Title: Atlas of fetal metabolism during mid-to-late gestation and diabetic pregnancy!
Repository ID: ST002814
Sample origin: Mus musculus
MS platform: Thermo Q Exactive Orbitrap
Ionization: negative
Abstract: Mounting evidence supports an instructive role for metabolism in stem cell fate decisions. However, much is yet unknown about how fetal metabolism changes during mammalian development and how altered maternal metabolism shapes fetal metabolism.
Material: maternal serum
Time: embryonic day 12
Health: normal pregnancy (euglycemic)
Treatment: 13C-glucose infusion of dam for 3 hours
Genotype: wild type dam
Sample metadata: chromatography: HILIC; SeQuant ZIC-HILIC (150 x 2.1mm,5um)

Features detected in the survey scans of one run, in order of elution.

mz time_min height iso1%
184.9527 6.06 2.3e4 -
193.0191 6.06 2.1e4 -
233.0653 6.06 1.8e4 -
129.9986 6.06 1.7e4 -
274.1285 6.06 1.6e4 -
869.6088 6.06 1.6e4 -
258.0135 6.06 1.6e4 -
356.0822 6.06 1.3e4 -
169.0003 6.06 1.3e4 -
289.1392 6.06 1.3e4 -
202.0470 6.12 1.8e5 8
252.1076 6.12 1.5e5 -
305.0099 6.12 9.7e4 -
128.0085 6.12 7.3e4 -
354.0301 6.12 6.9e4 -
324.0709 6.12 5.3e4 31
383.1207 6.12 5.1e4 -
966.3433 6.12 4.3e4 109
312.1187 6.12 3.3e4 -
114.0180 6.12 3.3e4 -
218.0209 6.12 2.6e4 -
144.0648 6.12 2.0e4 -
264.1077 6.12 1.8e4 -
94.9819 6.12 1.8e4 -
247.0811 6.12 1.7e4 -
308.0114 6.12 1.6e4 -
309.0056 6.12 1.6e4 -
795.2329 6.12 1.4e4 -
386.1801 6.12 1.3e4 -
229.0468 6.17 2.0e5 8
277.0850 6.17 9.3e4 17
159.0758 6.17 9.1e4 -
341.1700 6.17 6.1e4 -
215.0910 6.17 4.8e4 -
220.0812 6.17 4.6e4 -
339.1906 6.17 3.2e4 -
224.0389 6.17 3.0e4 -
231.0859 6.17 2.3e4 -
209.0652 6.17 2.3e4 -
141.0652 6.17 2.0e4 -
